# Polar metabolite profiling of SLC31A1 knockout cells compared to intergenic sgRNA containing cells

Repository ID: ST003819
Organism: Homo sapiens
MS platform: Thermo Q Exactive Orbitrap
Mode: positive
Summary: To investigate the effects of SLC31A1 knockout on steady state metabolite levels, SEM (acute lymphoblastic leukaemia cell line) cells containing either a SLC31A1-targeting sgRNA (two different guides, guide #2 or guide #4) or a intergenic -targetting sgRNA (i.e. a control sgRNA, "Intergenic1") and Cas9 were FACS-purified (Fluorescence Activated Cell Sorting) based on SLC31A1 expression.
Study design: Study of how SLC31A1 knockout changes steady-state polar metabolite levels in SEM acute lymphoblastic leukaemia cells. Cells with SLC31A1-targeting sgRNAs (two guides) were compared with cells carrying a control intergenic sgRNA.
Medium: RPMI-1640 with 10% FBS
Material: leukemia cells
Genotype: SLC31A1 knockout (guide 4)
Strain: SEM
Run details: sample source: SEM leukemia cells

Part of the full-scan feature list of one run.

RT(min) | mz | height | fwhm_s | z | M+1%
5.43 | 186.040 | 3.1e5 | 15 | - | -
5.43 | 296.076 | 2.9e5 | 14 | - | -
5.43 | 191.048 | 2.9e5 | 14 | - | -
5.43 | 326.087 | 2.8e5 | 13 | - | -
5.43 | 178.050 | 2.6e5 | 10 | - | -
5.43 | 271.081 | 2.3e5 | 17 | - | -
5.45 | 274.092 | 2.2e6 | 13 | - | -
5.45 | 329.114 | 1.4e6 | 8 | 1 | 32
5.45 | 217.118 | 1.4e6 | 11 | 1 | 14
5.45 | 242.066 | 8.2e5 | 14 | - | -
5.45 | 251.069 | 7.5e5 | 9 | - | -
5.45 | 126.079 | 6.0e5 | 11 | - | -
5.45 | 85.028 | 5.3e5 | 39 | - | -
5.45 | 199.108 | 4.5e5 | 10 | - | -
5.45 | 142.073 | 3.9e5 | 8 | - | -
5.45 | 211.071 | 3.7e5 | 20 | - | -
5.45 | 185.056 | 3.1e5 | 17 | - | -
5.45 | 107.060 | 2.7e5 | 9 | - | -
5.45 | 285.089 | 2.7e5 | 7 | - | -
5.45 | 109.076 | 2.6e5 | 15 | - | -
5.45 | 341.114 | 2.6e5 | 9 | - | -
5.45 | 267.097 | 2.5e5 | 28 | - | -
5.47 | 173.100 | 2.0e6 | 11 | - | -
5.47 | 160.060 | 1.5e6 | 17 | - | -
5.47 | 173.033 | 1.1e6 | 5 | - | -
5.47 | 152.071 | 4.2e5 | 17 | - | -
5.47 | 82.052 | 3.7e5 | 18 | - | -
5.47 | 322.093 | 2.9e5 | 9 | - | -
5.47 | 156.079 | 2.7e5 | 9 | - | -
5.47 | 194.066 | 2.6e5 | 15 | - | -
5.47 | 323.087 | 2.2e5 | 9 | - | -
5.49 | 134.081 | 1.5e6 | 15 | - | -
5.49 | 173.154 | 7.6e5 | 6 | - | -
5.49 | 266.066 | 4.1e5 | 18 | - | -
5.49 | 447.973 | 3.4e5 | 33 | - | -
5.49 | 142.086 | 3.2e5 | 17 | - | -
5.49 | 197.054 | 3.1e5 | 17 | - | -
5.51 | 158.045 | 5.2e5 | 14 | - | -
5.51 | 364.989 | 3.3e5 | 36 | - | -
5.51 | 178.071 | 2.9e5 | 38 | - | -
5.51 | 275.095 | 2.9e5 | 10 | - | -
5.51 | 113.023 | 2.3e5 | 13 | - | -
5.53 | 245.065 | 8.2e5 | 15 | - | -
5.53 | 114.055 | 8.2e5 | 57 | - | -
5.53 | 147.076 | 6.7e5 | 55 | - | -
5.53 | 213.123 | 3.6e5 | 15 | - | -
5.53 | 238.092 | 3.3e5 | 14 | - | -
5.53 | 159.068 | 3.0e5 | 9 | - | -
5.53 | 433.330 | 2.3e5 | 40 | - | -
5.55 | 169.097 | 3.5e5 | 16 | - | -
5.55 | 159.082 | 3.1e5 | 17 | - | -
5.55 | 348.109 | 2.9e5 | 15 | - | -
5.55 | 145.097 | 2.8e5 | 30 | - | -
5.55 | 287.076 | 2.6e5 | 25 | - | -
5.55 | 373.169 | 2.3e5 | 16 | - | -
5.55 | 145.069 | 2.3e5 | 25 | - | -
5.57 | 306.165 | 2.8e5 | 10 | - | -
5.59 | 87.044 | 4.3e5 | 14 | - | -
5.59 | 288.082 | 2.5e5 | 17 | - | -
5.60 | 230.066 | 2.1e6 | 23 | 1 | 12
5.60 | 138.116 | 1.2e6 | 15 | - | -
5.60 | 252.086 | 8.2e5 | 17 | - | -
5.60 | 160.074 | 4.7e5 | 15 | - | -
5.60 | 132.107 | 2.5e5 | 10 | - | -
5.60 | 185.073 | 2.5e5 | 10 | - | -
5.60 | 761.585 | 2.2e5 | 54 | - | -
5.62 | 87.100 | 8.4e5 | 14 | - | -
5.62 | 346.149 | 5.9e5 | 11 | - | -
5.62 | 91.107 | 3.9e5 | 11 | - | -
5.62 | 287.087 | 3.3e5 | 23 | - | -
5.62 | 163.079 | 3.0e5 | 45 | - | -
5.62 | 263.050 | 2.9e5 | 11 | - | -
5.62 | 138.122 | 2.7e5 | 13 | - | -
5.62 | 231.050 | 2.6e5 | 22 | - | -
5.64 | 315.082 | 6.2e5 | 22 | - | -
5.64 | 164.092 | 6.0e5 | 22 | - | -
5.64 | 353.166 | 4.5e5 | 11 | - | -
5.64 | 180.145 | 3.4e5 | 15 | - | -
5.64 | 192.067 | 3.0e5 | 17 | - | -
5.66 | 197.044 | 1.1e6 | 21 | 1 | 10
5.66 | 419.964 | 4.9e5 | 56 | - | -
5.66 | 159.083 | 4.6e5 | 14 | - | -
5.66 | 159.071 | 4.3e5 | 6 | - | -
5.66 | 173.128 | 3.8e5 | 14 | - | -
5.66 | 271.038 | 2.9e5 | 26 | - | -
5.68 | 192.077 | 1.2e6 | 10 | - | -
5.68 | 289.136 | 5.9e5 | 17 | - | -
5.68 | 192.074 | 3.9e5 | 20 | - | -
5.68 | 192.018 | 3.6e5 | 15 | - | -
5.68 | 72.044 | 2.8e5 | 9 | - | -
5.70 | 98.071 | 8.2e5 | 11 | - | -
5.70 | 251.102 | 6.1e5 | 22 | - | -
5.70 | 193.084 | 4.9e5 | 20 | - | -
5.70 | 140.071 | 4.1e5 | 25 | - | -
5.70 | 127.087 | 2.6e5 | 30 | - | -
5.72 | 296.060 | 1.0e6 | 15 | - | -
5.72 | 132.066 | 5.4e5 | 40 | - | -
5.72 | 128.071 | 4.1e5 | 33 | - | -
5.72 | 391.151 | 2.9e5 | 13 | - | -
5.72 | 260.124 | 2.6e5 | 21 | - | -
5.74 | 760.582 | 3.6e5 | 62 | - | -
5.74 | 76.076 | 2.3e5 | 14 | - | -
5.76 | 158.081 | 7.0e5 | 21 | - | -
5.76 | 301.137 | 2.7e5 | 17 | - | -
5.76 | 188.055 | 2.3e5 | 33 | - | -
5.78 | 192.079 | 1.1e6 | 11 | - | -
5.78 | 192.157 | 5.5e5 | 20 | - | -
5.78 | 270.064 | 4.1e5 | 16 | - | -
5.78 | 144.077 | 3.8e5 | 14 | - | -
5.78 | 175.079 | 3.4e5 | 22 | - | -
5.78 | 177.095 | 3.3e5 | 17 | - | -
5.78 | 295.064 | 2.4e5 | 15 | - | -
5.80 | 284.076 | 2.3e6 | 16 | 1 | 14
5.80 | 169.061 | 1.2e6 | 23 | - | -
5.80 | 157.069 | 3.0e5 | 22 | - | -
5.80 | 420.956 | 3.0e5 | 60 | - | -
5.80 | 383.217 | 2.7e5 | 95 | - | -
5.81 | 250.092 | 2.1e6 | 16 | 1 | 14
5.81 | 318.118 | 7.2e5 | 25 | 1 | 15
5.81 | 235.075 | 5.3e5 | 10 | - | -
5.81 | 259.081 | 2.6e5 | 23 | - | -
5.83 | 203.055 | 1.7e6 | 55 | - | -
5.83 | 150.055 | 8.0e5 | 15 | - | -
5.83 | 254.066 | 6.6e5 | 20 | - | -
5.83 | 236.076 | 4.1e5 | 21 | - | -
5.83 | 192.159 | 3.3e5 | 7 | - | -
5.83 | 289.091 | 2.4e5 | 15 | - | -
5.85 | 185.045 | 6.5e5 | 60 | - | -
5.85 | 193.134 | 3.6e5 | 67 | - | -
5.87 | 233.065 | 9.3e5 | 61 | - | -
5.87 | 350.125 | 7.1e5 | 14 | - | -
5.87 | 103.050 | 3.4e5 | 13 | - | -
5.87 | 247.092 | 3.1e5 | 24 | - | -
5.89 | 240.142 | 3.4e5 | 61 | - | -
5.89 | 326.125 | 2.9e5 | 14 | - | -
5.89 | 133.049 | 2.3e5 | 14 | - | -
5.93 | 130.086 | 2.6e5 | 14 | - | -
5.93 | 186.087 | 2.5e5 | 16 | - | -
5.93 | 400.243 | 2.4e5 | 59 | - | -
5.93 | 168.090 | 2.4e5 | 14 | - | -
5.97 | 814.932 | 1.8e6 | 148 | 1 | 42
5.97 | 150.076 | 1.2e6 | 16 | - | -
5.97 | 412.086 | 2.3e5 | 28 | - | -
5.99 | 118.082 | 6.2e5 | 5 | - | -
5.99 | 173.128 | 3.7e5 | 15 | - | -
6.01 | 138.116 | 1.2e6 | 15 | - | -
6.01 | 130.159 | 6.8e5 | 48 | - | -
6.01 | 134.118 | 4.1e5 | 28 | - | -
6.01 | 118.052 | 4.0e5 | 10 | - | -
6.01 | 118.080 | 3.3e5 | 5 | - | -
6.01 | 263.076 | 2.4e5 | 24 | - | -
6.01 | 74.087 | 2.2e5 | 11 | - | -
6.03 | 434.935 | 7.1e5 | 54 | 1 | 19
6.03 | 788.613 | 3.9e5 | 67 | - | -
6.03 | 91.107 | 3.8e5 | 15 | - | -
6.04 | 180.146 | 2.8e5 | 16 | - | -
6.06 | 220.081 | 1.3e6 | 32 | 1 | 12
6.06 | 119.083 | 4.2e5 | 9 | - | -
6.08 | 154.050 | 1.7e6 | 15 | 1 | 10
6.10 | 172.060 | 1.3e6 | 20 | - | -
6.10 | 195.076 | 6.2e5 | 23 | - | -
6.12 | 172.108 | 7.1e5 | 26 | - | -
6.12 | 179.081 | 3.5e5 | 16 | - | -
6.12 | 253.081 | 2.4e5 | 40 | - | -
6.14 | 630.048 | 4.7e5 | 43 | - | -
6.14 | 221.092 | 3.6e5 | 45 | - | -
6.16 | 282.097 | 2.2e5 | 23 | - | -
6.18 | 120.061 | 4.9e5 | 8 | - | -
6.20 | 116.071 | 7.9e5 | 20 | - | -
6.20 | 154.074 | 5.1e5 | 21 | - | -
6.20 | 313.175 | 3.3e5 | 61 | - | -
6.22 | 516.038 | 6.3e5 | 23 | - | -
6.22 | 252.107 | 3.7e5 | 26 | - | -
6.22 | 228.098 | 2.5e5 | 30 | - | -
6.24 | 173.056 | 1.3e6 | 13 | - | -
6.24 | 218.113 | 4.1e5 | 38 | - | -
6.26 | 156.029 | 6.1e5 | 45 | - | -
6.26 | 292.114 | 5.0e5 | 11 | - | -
6.26 | 133.072 | 3.3e5 | 11 | - | -
6.26 | 74.096 | 2.7e5 | 112 | - | -
6.26 | 286.139 | 2.2e5 | 52 | - | -
6.27 | 317.134 | 2.0e6 | 18 | - | -
6.27 | 251.102 | 1.7e6 | 17 | - | -
6.27 | 123.055 | 9.1e5 | 9 | - | -
6.27 | 332.097 | 5.0e5 | 20 | - | -
6.27 | 339.116 | 4.5e5 | 16 | - | -
6.27 | 253.118 | 3.6e5 | 14 | - | -
6.27 | 198.043 | 3.3e5 | 26 | - | -
6.27 | 293.134 | 3.2e5 | 48 | - | -
6.27 | 237.196 | 2.8e5 | 34 | - | -
6.27 | 133.050 | 2.8e5 | 15 | - | -
6.27 | 260.093 | 2.5e5 | 14 | - | -
6.27 | 274.139 | 2.2e5 | 48 | - | -
6.29 | 124.087 | 2.1e6 | 5 | - | -
6.29 | 263.102 | 1.3e6 | 18 | - | -
6.29 | 158.092 | 8.6e5 | 29 | - | -
6.29 | 281.113 | 8.4e5 | 20 | - | -
6.29 | 120.062 | 6.3e5 | 5 | - | -
6.29 | 278.104 | 6.2e5 | 16 | - | -
6.29 | 185.056 | 3.9e5 | 28 | - | -
6.29 | 198.104 | 2.6e5 | 13 | - | -
6.31 | 205.097 | 1.9e6 | 16 | - | -
6.31 | 216.134 | 1.4e6 | 17 | - | -
6.31 | 166.107 | 1.0e6 | 13 | - | -
6.31 | 180.032 | 2.5e5 | 26 | - | -
6.31 | 142.074 | 2.3e5 | 22 | - | -
6.33 | 158.068 | 1.0e6 | 16 | - | -
6.33 | 139.079 | 4.1e5 | 30 | - | -
6.33 | 120.030 | 4.0e5 | 23 | - | -
6.33 | 182.093 | 3.9e5 | 15 | - | -
6.33 | 325.120 | 3.6e5 | 21 | - | -
6.33 | 159.070 | 3.2e5 | 9 | - | -
6.33 | 120.071 | 3.1e5 | 36 | - | -
6.33 | 107.060 | 2.9e5 | 31 | - | -
6.33 | 159.071 | 2.8e5 | 7 | - | -
6.33 | 203.082 | 2.7e5 | 37 | - | -
6.35 | 109.063 | 2.1e6 | 16 | - | -
6.35 | 249.108 | 1.5e6 | 16 | - | -
6.35 | 404.118 | 8.1e5 | 25 | 1 | 22
6.35 | 104.053 | 6.7e5 | 15 | - | -
6.35 | 318.137 | 2.8e5 | 18 | - | -
6.37 | 124.063 | 9.9e5 | 49 | - | -
6.37 | 307.076 | 6.5e5 | 14 | - | -
6.37 | 126.074 | 5.6e5 | 22 | - | -
6.37 | 247.109 | 5.0e5 | 26 | - | -
6.37 | 140.044 | 4.1e5 | 16 | - | -
6.37 | 107.065 | 2.7e5 | 16 | - | -
6.39 | 167.082 | 2.1e6 | 59 | 1 | 11
6.39 | 155.069 | 9.6e5 | 16 | - | -
6.39 | 278.123 | 6.2e5 | 31 | - | -
6.39 | 137.045 | 4.7e5 | 15 | - | -
6.39 | 139.087 | 4.7e5 | 15 | - | -
6.39 | 184.108 | 3.2e5 | 28 | - | -
6.39 | 211.089 | 2.9e5 | 15 | - | -
6.39 | 837.914 | 2.6e5 | 39 | - | -
6.39 | 311.118 | 2.4e5 | 11 | - | -
6.41 | 204.100 | 1.2e6 | 15 | - | -
6.41 | 102.128 | 4.2e5 | 11 | - | -
6.41 | 121.076 | 3.0e5 | 21 | - | -
6.41 | 281.079 | 2.8e5 | 14 | - | -
6.41 | 330.146 | 2.5e5 | 10 | - | -
6.41 | 137.035 | 2.3e5 | 11 | - | -
6.41 | 102.064 | 2.2e5 | 8 | - | -
6.41 | 306.080 | 2.2e5 | 14 | - | -
6.43 | 172.072 | 8.5e5 | 13 | - | -
6.43 | 237.087 | 8.1e5 | 17 | - | -
6.43 | 203.028 | 4.9e5 | 16 | - | -
6.43 | 203.182 | 4.4e5 | 11 | - | -
6.43 | 220.129 | 3.8e5 | 18 | - | -
6.43 | 166.097 | 2.6e5 | 44 | - | -
6.43 | 155.045 | 2.6e5 | 18 | - | -
6.43 | 102.043 | 2.4e5 | 7 | - | -
6.45 | 203.095 | 9.7e5 | 14 | - | -
6.45 | 229.099 | 7.9e5 | 16 | - | -
6.45 | 202.095 | 4.6e5 | 29 | - | -
6.45 | 120.100 | 3.6e5 | 29 | - | -
6.45 | 85.048 | 3.0e5 | 31 | - | -
6.45 | 224.076 | 2.5e5 | 13 | - | -
6.47 | 143.101 | 3.6e5 | 17 | - | -
6.47 | 852.885 | 2.4e5 | 36 | - | -
6.47 | 120.073 | 2.2e5 | 31 | - | -
6.49 | 205.118 | 1.7e6 | 16 | - | -
6.49 | 74.060 | 1.4e6 | 34 | - | -
6.49 | 120.062 | 6.6e5 | 11 | - | -
6.49 | 250.051 | 3.3e5 | 51 | - | -
6.50 | 120.061 | 8.3e5 | 37 | - | -
6.50 | 836.913 | 6.7e5 | 44 | - | -
6.50 | 222.086 | 4.4e5 | 17 | - | -
6.50 | 190.180 | 2.2e5 | 15 | - | -
6.52 | 218.175 | 6.9e5 | 13 | - | -
6.52 | 102.082 | 6.8e5 | 20 | - | -
6.52 | 103.052 | 6.6e5 | 32 | - | -
6.52 | 349.141 | 5.6e5 | 16 | 1 | 28
6.54 | 102.058 | 1.3e6 | 21 | - | -
6.54 | 326.071 | 6.6e5 | 16 | - | -
6.54 | 331.153 | 5.2e5 | 32 | - | -
6.54 | 121.063 | 4.1e5 | 28 | - | -
6.54 | 261.116 | 3.2e5 | 17 | - | -
6.54 | 260.053 | 2.5e5 | 14 | - | -
6.54 | 325.074 | 2.2e5 | 13 | - | -
6.56 | 104.059 | 8.4e5 | 32 | - | -
6.56 | 159.068 | 7.0e5 | 11 | - | -
6.56 | 240.098 | 6.5e5 | 11 | - | -
6.56 | 102.027 | 6.5e5 | 24 | - | -
6.58 | 236.113 | 8.6e5 | 43 | - | -
6.58 | 113.071 | 8.6e5 | 60 | - | -
6.58 | 230.102 | 8.2e5 | 23 | - | -
6.58 | 223.094 | 3.0e5 | 16 | - | -
6.58 | 279.118 | 2.7e5 | 24 | - | -
6.60 | 358.197 | 5.5e5 | 38 | - | -
6.60 | 94.052 | 4.1e5 | 14 | - | -
6.60 | 248.093 | 2.8e5 | 18 | - | -
6.62 | 260.113 | 2.2e6 | 24 | - | -
6.62 | 95.060 | 2.0e6 | 14 | - | -
6.62 | 160.074 | 1.0e6 | 13 | - | -
6.62 | 175.108 | 4.6e5 | 30 | - | -
6.62 | 263.050 | 4.1e5 | 13 | - | -
6.62 | 178.071 | 2.3e5 | 31 | - | -
6.64 | 217.082 | 2.1e6 | 20 | 1 | 11
6.64 | 216.098 | 6.1e5 | 16 | - | -
6.64 | 178.123 | 5.9e5 | 30 | - | -
6.64 | 154.044 | 4.9e5 | 85 | - | -
6.64 | 440.943 | 4.3e5 | 36 | - | -
6.64 | 164.082 | 3.6e5 | 12 | - | -
6.64 | 237.054 | 3.5e5 | 12 | - | -
6.64 | 185.073 | 2.6e5 | 8 | - | -
6.64 | 502.275 | 2.6e5 | 32 | - | -
6.64 | 136.087 | 2.6e5 | 13 | - | -
6.66 | 142.063 | 1.3e6 | 13 | - | -
6.66 | 102.061 | 2.5e5 | 9 | - | -
6.68 | 102.059 | 9.0e5 | 17 | - | -
6.68 | 141.022 | 5.8e5 | 8 | - | -
6.68 | 88.112 | 3.6e5 | 9 | - | -
6.68 | 90.091 | 2.8e5 | 18 | - | -
6.68 | 120.031 | 2.6e5 | 8 | - | -
6.68 | 99.055 | 2.5e5 | 36 | - | -
6.70 | 282.097 | 5.2e5 | 17 | - | -
6.70 | 304.150 | 4.4e5 | 6 | - | -
6.72 | 113.107 | 6.7e5 | 15 | - | -
6.72 | 308.133 | 2.5e5 | 40 | - | -
6.73 | 166.107 | 3.1e5 | 15 | - | -
6.75 | 347.144 | 5.4e5 | 22 | - | -
6.77 | 247.129 | 2.3e6 | 13 | 1 | 12
6.77 | 263.124 | 5.5e5 | 22 | - | -
6.77 | 212.085 | 3.3e5 | 14 | - | -
6.77 | 285.071 | 2.6e5 | 18 | - | -
6.79 | 179.081 | 3.8e5 | 17 | - | -
6.79 | 114.091 | 3.8e5 | 135 | - | -
6.79 | 212.106 | 3.3e5 | 30 | - | -
6.79 | 295.057 | 2.3e5 | 30 | - | -
6.81 | 305.134 | 7.6e5 | 52 | - | -
6.81 | 351.139 | 6.6e5 | 14 | - | -
6.83 | 162.095 | 3.7e5 | 28 | - | -
6.83 | 205.104 | 3.6e5 | 9 | - | -
6.83 | 145.072 | 3.4e5 | 9 | - | -
6.83 | 306.108 | 3.4e5 | 25 | 1 | 33
6.83 | 198.087 | 2.5e5 | 12 | - | -
6.85 | 227.086 | 7.4e5 | 9 | - | -
6.85 | 211.108 | 2.5e5 | 15 | - | -
6.89 | 134.081 | 9.3e5 | 20 | - | -
6.89 | 165.051 | 8.2e5 | 23 | - | -
6.89 | 158.154 | 6.8e5 | 22 | - | -
6.89 | 263.077 | 4.5e5 | 15 | - | -
6.91 | 131.082 | 1.3e6 | 60 | - | -
6.91 | 150.075 | 9.0e5 | 13 | - | -
6.91 | 239.102 | 8.2e5 | 36 | - | -
6.91 | 164.092 | 6.6e5 | 17 | - | -
6.91 | 244.093 | 4.1e5 | 41 | - | -
6.91 | 166.072 | 2.8e5 | 7 | - | -
6.93 | 306.118 | 2.2e6 | 15 | 1 | 15
6.93 | 248.113 | 1.9e6 | 23 | - | -
6.93 | 436.143 | 8.0e5 | 9 | - | -
6.93 | 352.123 | 6.2e5 | 10 | - | -
6.93 | 209.092 | 6.0e5 | 17 | - | -
6.93 | 327.118 | 4.7e5 | 24 | - | -
6.93 | 281.076 | 4.3e5 | 16 | - | -
6.93 | 333.129 | 3.5e5 | 7 | - | -
6.95 | 262.128 | 2.3e6 | 9 | 1 | 11
6.95 | 203.139 | 1.7e6 | 12 | - | -
6.95 | 257.113 | 1.6e6 | 29 | - | -
6.95 | 286.103 | 1.1e6 | 16 | - | -
6.95 | 218.102 | 1.0e6 | 22 | - | -
6.95 | 273.108 | 9.4e5 | 43 | - | -
6.95 | 364.123 | 7.7e5 | 21 | - | -
6.95 | 315.118 | 6.6e5 | 21 | - | -
6.95 | 258.108 | 5.5e5 | 14 | - | -
6.95 | 242.113 | 4.3e5 | 16 | - | -
6.95 | 214.144 | 3.9e5 | 21 | - | -
6.95 | 134.060 | 3.1e5 | 6 | - | -
6.95 | 302.123 | 2.5e5 | 8 | - | -
6.95 | 388.987 | 2.4e5 | 7 | - | -
6.95 | 337.103 | 2.2e5 | 8 | - | -
6.96 | 199.071 | 2.3e6 | 10 | - | -
6.96 | 271.092 | 2.0e6 | 10 | - | -
6.96 | 172.060 | 1.8e6 | 45 | - | -
6.96 | 274.092 | 1.7e6 | 31 | - | -
6.96 | 267.097 | 1.4e6 | 13 | 1 | 23
6.96 | 240.086 | 9.7e5 | 16 | - | -
6.96 | 210.076 | 9.6e5 | 13 | - | -
6.96 | 168.011 | 7.6e5 | 9 | - | -
6.96 | 217.071 | 7.4e5 | 10 | - | -
6.96 | 297.108 | 6.9e5 | 22 | - | -
6.96 | 300.107 | 6.9e5 | 28 | - | -
6.96 | 238.071 | 6.7e5 | 21 | - | -
6.96 | 253.082 | 6.6e5 | 23 | - | -
6.96 | 113.035 | 6.1e5 | 9 | - | -
6.96 | 283.092 | 6.1e5 | 15 | - | -
6.96 | 214.082 | 5.9e5 | 8 | - | -
6.96 | 148.097 | 5.5e5 | 15 | - | -
6.96 | 273.071 | 4.7e5 | 9 | - | -
6.96 | 325.102 | 4.4e5 | 15 | - | -
6.96 | 177.066 | 4.3e5 | 13 | - | -
6.96 | 157.050 | 4.2e5 | 16 | - | -
6.96 | 337.053 | 3.9e5 | 9 | - | -
6.96 | 310.113 | 3.7e5 | 23 | - | -
6.96 | 287.075 | 3.2e5 | 24 | - | -
6.96 | 170.081 | 3.1e5 | 26 | - | -
6.96 | 194.056 | 3.1e5 | 9 | - | -
6.96 | 231.061 | 3.0e5 | 5 | - | -
6.96 | 151.050 | 2.7e5 | 8 | - | -
